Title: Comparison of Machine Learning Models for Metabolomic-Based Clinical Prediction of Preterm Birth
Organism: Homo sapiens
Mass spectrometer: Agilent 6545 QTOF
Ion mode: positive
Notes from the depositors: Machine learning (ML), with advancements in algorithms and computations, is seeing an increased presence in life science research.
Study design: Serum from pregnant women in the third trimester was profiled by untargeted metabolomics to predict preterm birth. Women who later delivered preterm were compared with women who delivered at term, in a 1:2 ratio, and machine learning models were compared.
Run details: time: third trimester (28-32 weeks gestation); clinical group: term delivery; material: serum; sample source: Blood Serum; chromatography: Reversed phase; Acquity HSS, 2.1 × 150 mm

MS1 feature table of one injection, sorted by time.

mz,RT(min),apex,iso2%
210.111,5.22,6.5e2,-
341.155,5.22,5.8e2,-
263.125,5.23,2.9e3,-
167.106,5.23,1.1e3,-
553.317,5.23,9.0e2,-
107.512,5.23,6.3e2,-
208.130,5.23,1.1e3,-
194.117,5.24,3.1e3,-
312.143,5.24,7.5e2,-
173.080,5.24,7.2e2,-
241.099,5.24,6.4e2,-
217.106,5.25,2.0e3,-
123.057,5.25,1.2e3,-
148.543,5.25,7.0e2,-
255.120,5.25,4.8e3,-
403.192,5.25,9.2e2,-
318.196,5.25,7.7e2,-
731.757,5.26,1.2e3,-
728.749,5.26,9.8e2,-
135.080,5.26,9.0e2,-
736.731,5.26,6.7e2,-
491.489,5.26,6.1e2,-
283.114,5.27,4.8e3,-
130.122,5.27,4.3e3,-
243.119,5.27,2.9e3,-
266.174,5.27,8.4e2,-
739.739,5.27,6.3e2,-
670.993,5.27,5.9e2,-
725.743,5.27,5.9e2,-
353.120,5.30,3.6e3,-
321.130,5.30,2.6e3,-
227.088,5.30,1.2e3,-
295.151,5.30,3.5e3,-
210.146,5.30,5.8e2,-
239.125,5.31,2.3e3,-
383.203,5.32,1.5e3,-
327.140,5.32,8.7e2,-
597.343,5.32,6.6e2,-
329.155,5.33,8.1e2,-
357.150,5.33,6.1e2,-
331.171,5.33,9.7e2,-
223.093,5.34,3.8e3,-
186.149,5.34,1.1e3,-
231.022,5.34,1.0e3,-
149.045,5.34,7.1e2,-
245.114,5.35,3.2e3,-
449.234,5.35,1.3e3,-
200.128,5.35,6.7e2,-
265.103,5.36,1.4e3,-
227.125,5.37,4.3e3,-
96.022,5.37,5.9e2,-
190.075,5.37,6.0e2,-
275.088,5.38,6.6e2,-
293.135,5.38,2.2e3,-
112.084,5.38,1.5e3,-
167.038,5.39,1.2e3,-
209.048,5.39,2.6e3,-
447.218,5.39,1.0e3,-
385.158,5.39,7.3e2,-
125.541,5.40,2.8e3,-
208.064,5.40,8.1e2,-
219.098,5.40,3.4e3,-
277.140,5.40,1.5e3,-
197.117,5.41,9.5e2,-
153.090,5.41,2.7e3,-
213.120,5.41,1.1e3,-
250.074,5.41,6.4e2,-
652.723,5.43,8.0e2,-
630.741,5.43,3.3e3,-
197.078,5.43,2.1e3,-
641.732,5.43,1.2e3,-
649.714,5.43,9.0e2,-
657.697,5.43,9.0e2,-
438.800,5.43,7.1e2,-
272.162,5.44,7.9e2,-
646.709,5.44,7.2e2,-
523.307,5.44,3.1e3,-
286.200,5.44,1.1e3,-
127.538,5.44,6.3e2,-
183.101,5.45,7.3e2,-
101.043,5.45,5.8e2,-
209.114,5.45,3.4e3,-
163.132,5.45,1.9e3,-
221.078,5.46,3.1e3,-
283.114,5.46,1.7e3,-
493.260,5.46,9.6e2,-
313.124,5.46,5.9e2,-
241.104,5.48,4.3e3,-
359.007,5.48,8.5e2,-
124.533,5.48,5.8e2,-
241.203,5.48,2.8e3,-
223.169,5.48,7.9e2,-
109.064,5.48,7.0e2,-
195.091,5.49,5.8e2,-
123.080,5.49,3.4e3,-
165.067,5.49,8.7e2,-
213.049,5.50,1.6e3,-
287.145,5.50,7.6e2,-
282.206,5.50,7.3e2,-
279.119,5.50,2.2e3,-
